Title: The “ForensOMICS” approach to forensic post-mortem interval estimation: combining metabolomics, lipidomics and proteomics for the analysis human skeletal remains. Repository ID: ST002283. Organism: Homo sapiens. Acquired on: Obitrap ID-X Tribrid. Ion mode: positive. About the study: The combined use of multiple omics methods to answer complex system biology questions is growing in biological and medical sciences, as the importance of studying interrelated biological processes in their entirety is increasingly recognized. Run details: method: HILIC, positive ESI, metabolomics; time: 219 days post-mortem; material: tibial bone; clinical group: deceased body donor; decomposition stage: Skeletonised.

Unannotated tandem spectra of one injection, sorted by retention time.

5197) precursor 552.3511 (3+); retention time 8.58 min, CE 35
148.5254 = 32 | 153.0979 = 29 | 155.3121 = 37 | 165.0104 = 40 | 166.8243 = 36 | 173.4626 = 62 | 177.1115 = 67 | 204.1369 = 40 | 221.1374 = 80 | 243.6536 = 43 | 290.4785 = 37 | 324.9836 = 43 | 463.5812 = 40 | 535.4581 = 100 | 1014.1091 = 41 | 1196.1586 = 43 | 1232.8772 = 41.

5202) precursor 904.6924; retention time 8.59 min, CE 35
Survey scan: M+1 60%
137.8891 = 73 | 149.0723 = 92 | 237.0319 = 92 | 331.7382 = 98 | 463.7202 = 92 | 572.3016 = 100.

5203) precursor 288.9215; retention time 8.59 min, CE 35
57.0696 = 56 | 86.0528 = 29 | 90.9763 = 100 | 96.9674 = 27 | 119.1412 = 25 | 171.1375 = 87 | 220.9330 = 32.

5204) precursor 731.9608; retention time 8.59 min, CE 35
89.0600 = 100 | 133.0863 = 65 | 155.1158 = 21 | 174.0672 = 19 | 183.9966 = 20 | 229.7828 = 23 | 236.9530 = 20 | 352.2990 = 22 | 363.6870 = 22 | 382.4336 = 27.

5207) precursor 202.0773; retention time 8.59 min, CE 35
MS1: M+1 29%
55.6065 = 3 | 55.6438 = 3 | 58.3148 = 4 | 63.4024 = 3 | 66.8382 = 3 | 67.4472 = 4 | 69.7601 = 3 | 102.0909 = 4 | 147.2911 = 3 | 173.4638 = 7 | 192.8114 = 4 | 202.0773 = 100.

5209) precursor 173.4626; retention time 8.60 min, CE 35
51.0437 = 23 | 52.4246 = 23 | 52.7616 = 23 | 64.0191 = 22 | 70.3762 = 25 | 71.3248 = 23 | 73.7914 = 21 | 87.3910 = 21 | 105.7601 = 20 | 173.4609 = 100.

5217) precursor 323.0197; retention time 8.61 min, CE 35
61.9101 = 16 | 90.9058 = 15 | 160.8739 = 15 | 184.8878 = 15 | 187.0449 = 100 | 248.9339 = 15 | 261.0780 = 15 | 273.1956 = 14 | 313.3588 = 14.

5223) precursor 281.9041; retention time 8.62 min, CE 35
57.0173 = 34 | 87.0438 = 29 | 90.9764 = 100 | 95.0605 = 28 | 120.0973 = 27 | 134.0956 = 42 | 172.9299 = 28 | 190.9500 = 29 | 201.9674 = 29 | 228.0913 = 30.

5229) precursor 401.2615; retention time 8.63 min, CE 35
63.9185 = 43 | 80.9476 = 44 | 89.0594 = 100 | 133.0853 = 49 | 266.7104 = 38 | 310.0345 = 47 | 373.4446 = 49.

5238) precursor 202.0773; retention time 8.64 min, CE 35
55.1396 = 3 | 57.5694 = 3 | 59.2192 = 3 | 60.5718 = 3 | 68.7117 = 3 | 87.7381 = 4 | 100.4269 = 3 | 102.0911 = 3 | 102.3493 = 3 | 117.3515 = 3 | 146.4652 = 4 | 173.4551 = 7 | 173.4638 = 11 | 202.0772 = 100.

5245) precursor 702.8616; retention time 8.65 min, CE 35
87.0444 = 8 | 89.0601 = 22 | 90.9771 = 33 | 98.8664 = 6 | 133.0863 = 13 | 158.9648 = 36 | 226.9528 = 100 | 241.7316 = 6 | 294.9395 = 8 | 362.9289 = 38 | 430.9163 = 21 | 506.7528 = 6 | 521.5541 = 8 | 604.7471 = 6 | 622.8754 = 7.

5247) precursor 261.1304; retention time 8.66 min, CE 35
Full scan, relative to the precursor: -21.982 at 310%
114.8801 = 15 | 162.0178 = 14 | 166.0621 = 15 | 245.1967 = 15 | 261.1303 = 100.

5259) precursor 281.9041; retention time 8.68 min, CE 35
68.0694 = 29 | 90.9763 = 100 | 100.1137 = 23 | 119.1485 = 25 | 169.9740 = 21 | 189.9844 = 24.

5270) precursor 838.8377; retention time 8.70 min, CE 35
90.1149 = 6 | 90.9763 = 19 | 109.0418 = 7 | 143.1598 = 8 | 158.9634 = 35 | 211.1797 = 11 | 226.9508 = 100 | 259.1264 = 11 | 362.9262 = 29 | 430.9136 = 55 | 498.2828 = 12 | 537.9677 = 13 | 584.5920 = 12 | 612.9479 = 16 | 643.4498 = 13 | 762.6100 = 13.

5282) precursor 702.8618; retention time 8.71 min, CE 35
89.0599 = 12 | 90.9770 = 39 | 132.9480 = 4 | 133.0867 = 11 | 158.9647 = 34 | 225.8332 = 4 | 226.9527 = 100 | 241.2576 = 5 | 294.9396 = 7 | 336.9898 = 5 | 362.9286 = 41 | 430.9162 = 18 | 476.7932 = 5 | 528.1158 = 4 | 528.2590 = 4 | 567.8442 = 5.

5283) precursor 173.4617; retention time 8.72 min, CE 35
51.1646 = 47 | 58.8574 = 56 | 78.1320 = 46 | 84.3224 = 46 | 98.1965 = 48 | 111.2653 = 50 | 146.1347 = 50 | 147.3478 = 67 | 147.3566 = 91 | 147.3666 = 100 | 147.3752 = 69 | 152.2371 = 49 | 155.3946 = 52 | 155.4403 = 57 | 173.4579 = 78 | 173.4651 = 57.

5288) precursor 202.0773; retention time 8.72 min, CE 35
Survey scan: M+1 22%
98.8803 = 3 | 102.0903 = 3 | 170.2163 = 3 | 195.8706 = 4 | 202.0772 = 100.

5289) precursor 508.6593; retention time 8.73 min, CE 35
75.8945 = 28 | 89.0594 = 100 | 131.0695 = 35 | 133.0856 = 59 | 201.8228 = 34 | 223.2265 = 30 | 249.0474 = 29 | 297.9185 = 31 | 370.7112 = 31 | 503.7283 = 35.

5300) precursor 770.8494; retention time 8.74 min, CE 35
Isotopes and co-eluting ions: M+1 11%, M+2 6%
90.9762 = 23 | 158.9635 = 39 | 226.9509 = 100 | 294.9383 = 8 | 362.9261 = 46 | 430.9137 = 43 | 498.9017 = 5.

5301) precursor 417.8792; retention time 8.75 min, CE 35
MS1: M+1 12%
65.0163 = 8 | 65.9661 = 7 | 81.9471 = 7 | 90.0620 = 6 | 90.9763 = 100 | 113.9157 = 7 | 118.9149 = 7 | 158.9633 = 8 | 162.9319 = 7 | 281.9050 = 18.

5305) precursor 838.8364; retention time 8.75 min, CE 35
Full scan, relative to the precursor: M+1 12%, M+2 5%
90.9762 = 22 | 158.9635 = 33 | 226.9509 = 100 | 294.9381 = 6 | 362.9263 = 45 | 430.9136 = 58 | 498.9010 = 15 | 566.8883 = 8.

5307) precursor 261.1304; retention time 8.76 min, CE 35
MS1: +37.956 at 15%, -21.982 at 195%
138.0412 = 9 | 160.1687 = 9 | 177.9744 = 10 | 182.1962 = 12 | 230.7565 = 10 | 261.1303 = 100.

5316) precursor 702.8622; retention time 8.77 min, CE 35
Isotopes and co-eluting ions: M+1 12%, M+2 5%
90.9763 = 48 | 158.9636 = 43 | 226.9509 = 100 | 294.9380 = 9 | 362.9255 = 40 | 430.9125 = 19.

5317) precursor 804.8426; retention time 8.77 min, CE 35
90.9762 = 30 | 99.9271 = 10 | 143.0647 = 16 | 158.9638 = 36 | 171.0206 = 14 | 219.1051 = 15 | 226.9509 = 100 | 362.9272 = 44 | 408.0919 = 18 | 430.9154 = 35 | 601.8588 = 18 | 634.8743 = 26 | 702.8641 = 24 | 795.7049 = 21.

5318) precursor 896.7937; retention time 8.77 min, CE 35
91.9983 = 8 | 96.9075 = 11 | 132.0696 = 12 | 132.1625 = 12 | 140.8154 = 14 | 158.9637 = 39 | 175.8184 = 13 | 202.7678 = 13 | 210.2539 = 15 | 216.9221 = 56 | 226.0346 = 18 | 226.9507 = 100 | 242.8040 = 15 | 335.7889 = 16 | 352.8972 = 35 | 420.8845 = 60 | 488.8716 = 35 | 635.0258 = 17.

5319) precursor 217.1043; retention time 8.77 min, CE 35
66.8949 = 8 | 66.9319 = 7 | 80.9475 = 100 | 83.0484 = 8 | 90.9763 = 20 | 213.8104 = 7 | 217.1042 = 71.

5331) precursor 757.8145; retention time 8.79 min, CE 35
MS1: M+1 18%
90.9762 = 24 | 100.1265 = 4 | 124.0972 = 5 | 138.9866 = 5 | 158.9635 = 36 | 226.9508 = 100 | 251.2243 = 7 | 362.9258 = 19 | 390.2905 = 9 | 560.6588 = 8.

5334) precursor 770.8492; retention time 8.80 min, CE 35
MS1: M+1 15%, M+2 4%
90.9763 = 23 | 158.9636 = 37 | 226.9509 = 100 | 294.9383 = 6 | 362.9256 = 45 | 430.9128 = 41.

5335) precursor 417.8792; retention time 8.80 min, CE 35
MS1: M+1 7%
90.9763 = 100 | 101.9076 = 6 | 158.9636 = 8 | 205.8277 = 7 | 248.1351 = 6 | 249.1303 = 7 | 281.9035 = 14 | 283.0488 = 7.

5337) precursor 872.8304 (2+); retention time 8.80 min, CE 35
147.3277 = 6 | 147.3355 = 9 | 147.3443 = 8 | 147.3528 = 12 | 147.3607 = 15 | 147.3698 = 12 | 147.3787 = 6 | 147.4017 = 7 | 151.8256 = 7 | 158.9635 = 29 | 173.4574 = 11 | 173.4644 = 8 | 174.5599 = 7 | 226.9508 = 100 | 265.8497 = 8 | 307.4881 = 9 | 362.9257 = 51 | 412.7248 = 8 | 430.9136 = 37 | 498.9006 = 13 | 513.7238 = 10 | 566.8846 = 19 | 634.8754 = 15 | 702.8621 = 15 | 1377.5112 = 9.

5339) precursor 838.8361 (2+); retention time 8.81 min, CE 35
158.9636 = 24 | 173.4597 = 20 | 226.9509 = 100 | 294.9381 = 5 | 362.9256 = 35 | 430.9129 = 64 | 498.8998 = 18 | 566.8861 = 14 | 634.8739 = 6.

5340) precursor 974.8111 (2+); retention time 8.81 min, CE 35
158.9635 = 22 | 173.4544 = 10 | 173.4648 = 24 | 226.9508 = 100 | 294.9381 = 6 | 362.9260 = 38 | 430.9134 = 55 | 498.9006 = 21 | 566.8873 = 31 | 634.8758 = 18 | 702.8624 = 14.

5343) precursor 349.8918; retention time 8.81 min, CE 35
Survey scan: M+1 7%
89.0594 = 13 | 90.9763 = 100 | 100.0396 = 8 | 237.9729 = 9 | 274.8035 = 8 | 281.9037 = 21 | 288.1404 = 9 | 330.2155 = 9.

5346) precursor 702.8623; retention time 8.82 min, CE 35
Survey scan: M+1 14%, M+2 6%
90.9770 = 40 | 158.9647 = 39 | 226.9526 = 100 | 294.9407 = 9 | 362.9288 = 46 | 430.9168 = 24.

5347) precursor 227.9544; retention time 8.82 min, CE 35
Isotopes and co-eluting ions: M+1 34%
72.0646 = 18 | 90.9763 = 100 | 91.9797 = 49 | 168.1930 = 20 | 169.0964 = 34.

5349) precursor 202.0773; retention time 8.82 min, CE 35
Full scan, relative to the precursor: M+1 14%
61.3906 = 3 | 74.6302 = 3 | 106.5541 = 3 | 116.9294 = 3 | 147.3346 = 3 | 147.3445 = 3 | 147.3546 = 7 | 147.3638 = 8 | 147.3724 = 6 | 166.6340 = 3 | 170.4271 = 3 | 173.4598 = 7 | 202.0771 = 100.

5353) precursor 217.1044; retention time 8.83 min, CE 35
80.9475 = 100 | 90.9762 = 20 | 111.0437 = 7 | 217.1041 = 66.

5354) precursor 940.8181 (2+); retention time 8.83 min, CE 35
149.4802 = 5 | 153.4740 = 7 | 158.9638 = 9 | 173.4600 = 100 | 188.6019 = 7 | 206.5620 = 7 | 226.9510 = 70 | 236.3064 = 7 | 238.4389 = 6 | 281.3717 = 6 | 362.9264 = 24 | 430.9132 = 26 | 443.0903 = 7 | 490.7012 = 8 | 498.9023 = 9 | 502.8704 = 8 | 569.8925 = 7 | 634.8751 = 10 | 770.8479 = 11 | 902.7047 = 8 | 928.8300 = 7 | 1011.2620 = 9 | 1122.4005 = 9.

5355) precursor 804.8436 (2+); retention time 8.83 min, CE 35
134.3606 = 7 | 138.0671 = 8 | 147.3438 = 18 | 147.3526 = 15 | 147.3616 = 19 | 147.3699 = 13 | 147.3790 = 12 | 158.9633 = 22 | 171.9087 = 9 | 173.4619 = 18 | 204.8184 = 12 | 209.4490 = 8 | 216.4240 = 9 | 226.9508 = 100 | 227.9065 = 9 | 227.9546 = 9 | 241.1998 = 9 | 330.1312 = 9 | 362.9258 = 32 | 404.0669 = 14 | 430.9132 = 46 | 498.9005 = 13 | 534.8936 = 11 | 566.8889 = 14 | 634.8737 = 20 | 702.8622 = 20 | 1342.4851 = 10 | 1553.6090 = 11.

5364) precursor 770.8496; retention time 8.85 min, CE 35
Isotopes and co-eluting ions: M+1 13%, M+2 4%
90.9763 = 24 | 158.9636 = 37 | 226.9509 = 100 | 294.9380 = 7 | 362.9256 = 40 | 430.9127 = 32.

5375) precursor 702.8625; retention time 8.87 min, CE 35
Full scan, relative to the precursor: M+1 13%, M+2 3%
90.9769 = 47 | 158.9647 = 46 | 226.9526 = 100 | 294.9402 = 8 | 362.9287 = 48 | 430.9167 = 22.

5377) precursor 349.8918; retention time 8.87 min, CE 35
90.9763 = 100 | 151.0964 = 10 | 225.1319 = 12 | 281.9042 = 17.

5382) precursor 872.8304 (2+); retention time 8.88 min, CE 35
152.7806 = 8 | 158.9636 = 36 | 173.4589 = 38 | 226.9508 = 100 | 234.1908 = 9 | 252.5533 = 9 | 263.6983 = 11 | 362.9269 = 42 | 430.9132 = 41 | 498.9000 = 15 | 528.8668 = 10 | 619.8325 = 11 | 634.8754 = 16 | 702.8663 = 12 | 719.1873 = 12 | 770.8493 = 16.

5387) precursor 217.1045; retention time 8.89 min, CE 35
55.0540 = 7 | 80.9475 = 100 | 90.9763 = 24 | 152.9637 = 8 | 184.1289 = 8 | 217.1042 = 71.

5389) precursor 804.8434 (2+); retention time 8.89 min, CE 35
147.3322 = 10 | 147.3501 = 11 | 147.3594 = 17 | 147.3682 = 15 | 147.3773 = 13 | 147.3869 = 9 | 149.1591 = 8 | 158.9635 = 34 | 173.4635 = 14 | 182.9043 = 8 | 226.9509 = 100 | 239.8803 = 9 | 250.7587 = 8 | 252.0511 = 10 | 331.3642 = 10 | 362.9265 = 38 | 430.9133 = 45 | 498.9011 = 25 | 520.9151 = 10 | 544.0469 = 10 | 547.5374 = 10 | 566.8841 = 19 | 634.8771 = 15 | 674.9935 = 10 | 702.8642 = 16 | 832.0795 = 10 | 872.4545 = 12 | 900.5972 = 11.

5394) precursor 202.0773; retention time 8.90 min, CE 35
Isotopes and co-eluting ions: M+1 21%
58.0588 = 3 | 62.0599 = 3 | 62.9793 = 3 | 202.0770 = 100.

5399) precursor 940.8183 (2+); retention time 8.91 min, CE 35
149.1175 = 5 | 158.9635 = 21 | 160.0340 = 5 | 164.5673 = 5 | 173.4599 = 18 | 184.4331 = 5 | 189.3322 = 5 | 203.3447 = 6 | 226.9509 = 100 | 227.5759 = 6 | 261.4036 = 5 | 278.9909 = 6 | 289.0634 = 6 | 347.2284 = 7 | 362.9256 = 34 | 405.9720 = 6 | 414.4774 = 6 | 430.9130 = 39 | 498.9008 = 13 | 499.9036 = 7 | 566.8873 = 13 | 702.8632 = 12 | 770.8502 = 11 | 838.8320 = 11 | 906.8222 = 12 | 974.8127 = 10 | 1324.6334 = 7 | 1569.8794 = 8.

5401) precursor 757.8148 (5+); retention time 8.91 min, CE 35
158.9635 = 19 | 173.4616 = 10 | 181.7779 = 4 | 185.8858 = 4 | 226.9509 = 100 | 238.7605 = 4 | 271.9467 = 4 | 282.1618 = 4 | 294.9380 = 6 | 301.7005 = 4 | 330.2176 = 4 | 362.9258 = 35 | 430.9134 = 25 | 498.9021 = 5 | 560.4960 = 5 | 607.7398 = 5 | 710.6862 = 5 | 908.9718 = 5 | 1850.3394 = 6 | 1984.8516 = 6.

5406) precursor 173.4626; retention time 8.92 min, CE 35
51.9751 = 89 | 78.9313 = 100 | 141.0296 = 97.

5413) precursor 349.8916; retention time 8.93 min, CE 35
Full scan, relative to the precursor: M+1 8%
83.9942 = 12 | 90.9762 = 100 | 132.0272 = 15 | 138.8162 = 10 | 151.0958 = 15 | 157.8063 = 11 | 281.9037 = 20 | 302.3665 = 14 | 313.8934 = 13.

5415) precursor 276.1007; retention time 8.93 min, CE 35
134.9848 = 33 | 141.0114 = 38 | 175.8661 = 42 | 200.0843 = 100 | 208.1165 = 33 | 264.9888 = 36 | 269.0898 = 32 | 273.9392 = 30.
